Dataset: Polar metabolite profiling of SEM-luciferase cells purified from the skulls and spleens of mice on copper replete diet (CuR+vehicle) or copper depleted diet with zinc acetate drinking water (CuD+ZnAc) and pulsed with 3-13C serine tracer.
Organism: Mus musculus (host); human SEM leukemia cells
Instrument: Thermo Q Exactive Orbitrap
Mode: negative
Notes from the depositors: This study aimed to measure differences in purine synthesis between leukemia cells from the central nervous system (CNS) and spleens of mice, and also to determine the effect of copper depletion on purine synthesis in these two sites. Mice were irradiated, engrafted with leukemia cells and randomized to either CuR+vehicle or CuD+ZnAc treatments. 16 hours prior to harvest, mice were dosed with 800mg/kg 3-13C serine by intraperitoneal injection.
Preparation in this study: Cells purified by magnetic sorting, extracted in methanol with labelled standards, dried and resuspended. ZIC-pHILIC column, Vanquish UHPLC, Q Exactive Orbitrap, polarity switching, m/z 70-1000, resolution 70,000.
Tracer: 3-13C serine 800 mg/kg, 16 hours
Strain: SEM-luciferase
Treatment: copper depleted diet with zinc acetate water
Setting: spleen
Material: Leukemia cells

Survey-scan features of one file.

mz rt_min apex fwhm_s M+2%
291.036 7.47 2.1e7 18 -
145.008 7.47 1.2e7 11 -
145.019 7.47 9.6e6 18 -
145.062 7.47 5.0e6 11 -
182.988 7.49 9.6e6 19 -
214.997 7.49 7.3e6 21 -
145.015 7.51 2.1e9 22 1
115.004 7.51 6.1e7 24 1
180.991 7.51 2.9e7 19 -
87.009 7.51 1.4e7 19 -
71.014 7.51 5.9e6 14 -
161.009 7.51 5.5e6 26 -
175.017 7.56 3.8e6 25 -
118.051 7.62 3.0e7 7 -
226.997 7.64 8.8e7 14 33
142.999 7.64 4.0e7 25 -
129.020 7.64 2.8e7 66 -
208.986 7.64 2.0e7 37 34
154.062 7.64 1.2e7 13 -
231.051 7.64 7.9e6 10 -
99.009 7.64 7.7e6 37 -
323.063 7.64 6.8e6 27 -
182.010 7.64 4.2e6 111 -
391.034 7.64 4.1e6 25 -
175.019 7.66 6.6e6 9 -
175.017 7.66 6.6e6 11 -
175.033 7.66 6.0e6 11 -
226.013 7.66 4.8e6 42 -
292.073 7.70 6.7e7 15 32
242.080 7.70 5.9e7 15 2
195.051 7.70 1.9e7 11 -
309.064 7.70 4.8e6 15 -
311.063 7.70 4.5e6 9 -
165.041 7.71 2.1e8 14 1
365.054 7.71 5.8e6 22 -
339.075 7.75 3.0e7 11 22
338.079 7.75 7.6e6 10 -
422.145 7.75 6.6e6 9 -
94.981 7.75 4.6e6 6 -
96.970 7.77 1.4e7 14 -
98.967 7.77 5.1e6 41 -
432.129 7.79 7.8e6 17 -
334.077 7.79 5.0e6 27 -
331.073 7.81 9.6e7 29 4
171.007 7.81 1.8e7 13 -
318.097 7.81 1.3e7 13 -
272.089 7.81 9.3e6 26 -
256.096 7.81 6.0e6 11 -
197.022 7.83 4.3e6 13 -
349.059 7.85 7.8e6 22 -
88.041 7.87 2.7e7 14 -
168.013 7.87 2.2e7 13 -
563.951 7.87 4.4e6 17 17
255.993 7.89 7.4e6 11 -
265.057 7.89 5.0e6 15 -
339.058 7.89 3.9e6 31 -
245.031 7.96 9.4e6 16 -
87.009 7.96 7.0e6 7 -
175.017 7.96 5.1e6 13 -
346.057 7.98 4.3e7 9 5
257.982 8.00 1.1e7 26 -
94.981 8.00 9.8e6 19 -
191.020 8.02 4.8e7 21 2
145.062 8.02 2.4e7 13 -
522.089 8.02 1.2e7 9 -
375.039 8.02 1.2e7 8 -
367.053 8.04 3.3e7 15 4
471.072 8.04 7.2e6 9 -
119.035 8.06 4.1e6 14 -
456.088 8.08 1.2e7 17 -
175.015 8.10 4.8e7 22 -
175.013 8.10 1.7e7 9 -
322.022 8.10 1.1e7 24 -
838.141 8.10 6.0e6 13 -
124.008 8.12 3.0e8 13 5
300.040 8.12 1.1e8 17 -
87.009 8.12 3.5e7 7 -
271.005 8.12 1.0e7 15 -
499.053 8.12 5.1e6 10 -
125.007 8.12 4.6e6 7 -
249.022 8.13 1.6e7 13 -
175.010 8.15 1.1e7 25 -
175.086 8.17 1.9e7 23 -
174.960 8.17 1.6e7 6 -
302.036 8.17 5.1e6 16 -
86.001 8.17 4.1e6 13 -
175.033 8.19 5.8e7 11 -
301.044 8.19 1.1e7 14 -
391.034 8.19 5.5e6 19 -
176.028 8.21 7.0e8 11 -
87.009 8.21 3.8e7 8 -
174.018 8.21 3.1e7 38 -
175.033 8.25 6.2e7 17 -
177.029 8.27 1.2e8 33 -
175.017 8.27 7.5e7 24 -
174.963 8.27 1.9e7 15 -
175.012 8.27 1.5e7 17 -
71.014 8.27 9.2e6 14 -
211.002 8.31 8.5e6 33 -
212.999 8.31 3.6e6 31 -
112.988 8.33 8.6e6 21 -
176.020 8.33 5.9e6 32 -
175.025 8.34 1.0e10 34 -
115.004 8.34 2.3e8 30 -
87.009 8.34 4.1e7 6 -
113.025 8.34 1.8e7 33 -
454.158 8.34 7.6e6 29 -
176.022 8.34 4.8e6 21 -
351.058 8.36 3.0e8 32 3
71.014 8.36 9.3e6 10 -
374.043 8.36 6.6e6 48 -
175.088 8.40 1.8e7 15 -
112.988 8.40 1.1e7 31 -
175.047 8.40 5.3e6 21 -
359.044 8.42 3.2e7 48 -
358.047 8.42 9.7e6 33 -
175.034 8.44 6.2e7 13 -
175.018 8.46 6.7e7 18 -
174.963 8.46 1.9e7 17 -
127.004 8.48 2.3e7 43 -
86.001 8.50 4.1e6 14 -
389.014 8.50 3.8e6 33 -
175.019 8.52 6.1e7 14 -
175.034 8.52 5.7e7 10 -
373.040 8.52 4.1e7 30 -
175.040 8.52 9.6e6 18 -
71.014 8.52 7.2e6 5 -
360.047 8.52 5.9e6 27 -
87.009 8.54 3.2e7 11 -
175.038 8.54 1.6e7 24 -
146.046 8.55 1.8e8 3 -
174.965 8.55 5.5e6 7 -
128.036 8.57 4.4e7 5 -
153.997 8.57 4.4e7 17 -
277.057 8.61 1.2e7 30 -
99.009 8.61 7.7e6 57 -
71.014 8.61 4.8e6 6 -
323.063 8.61 3.8e6 25 -
406.010 8.61 3.7e6 11 -
156.023 8.63 2.3e7 6 -
182.010 8.63 4.4e6 22 -
138.020 8.65 1.9e7 7 -
174.963 8.65 6.0e6 7 -
489.086 8.65 5.5e6 11 -
175.089 8.65 4.5e6 13 -
146.046 8.67 5.3e8 11 1
128.036 8.67 7.9e7 15 -
313.054 8.67 4.4e7 14 14
102.056 8.67 3.2e7 13 -
534.124 8.67 1.8e7 16 6
309.019 8.67 9.0e6 14 -
573.033 8.67 8.0e6 10 -
397.000 8.67 7.7e6 13 -
157.015 8.67 6.2e6 38 -
74.025 8.67 5.1e6 15 -
156.023 8.69 2.3e7 6 -
169.992 8.69 4.0e6 83 -
157.022 8.69 3.7e6 13 -
367.053 8.71 3.9e7 49 3
154.999 8.71 1.8e7 32 -
344.061 8.71 5.3e6 14 -
106.996 8.73 1.3e7 17 -
101.025 8.73 9.8e6 38 -
111.009 8.73 9.6e6 42 -
104.036 8.73 5.2e6 16 -
390.082 8.76 1.4e7 14 3
214.049 8.78 3.5e7 14 -
182.059 8.78 6.3e6 27 -
244.059 8.80 4.5e6 25 -
174.041 8.82 8.7e6 15 -
96.970 8.82 7.2e6 15 -
160.062 8.84 4.8e6 11 -
132.030 8.86 1.1e8 11 1
330.045 8.86 4.2e6 11 -
137.041 8.88 4.0e6 14 -
131.083 8.90 8.2e6 15 -
174.089 8.90 7.1e6 15 -
300.050 8.94 4.5e6 16 -
343.996 8.96 4.8e6 15 -
525.038 8.96 4.7e6 15 -
153.997 8.97 2.0e8 21 -
503.056 8.97 2.0e8 15 7
304.062 8.97 1.6e8 16 4
128.036 8.97 3.0e7 10 -
375.039 8.97 1.4e7 36 -
435.079 8.97 1.3e7 17 -
506.059 8.97 1.3e7 15 9
426.956 8.97 1.0e7 24 9
123.999 8.97 9.7e6 132 -
251.024 8.97 8.7e6 14 -
155.993 8.97 8.5e6 21 -
307.066 8.97 7.4e6 15 -
87.009 8.99 8.6e6 6 -
99.009 8.99 5.3e6 6 -
75.009 9.05 1.4e7 8 -
347.040 9.05 1.1e7 13 -
171.007 9.07 6.9e7 13 -
356.994 9.07 7.1e6 13 -
175.995 9.07 6.9e6 13 -
352.998 9.09 1.9e7 14 55
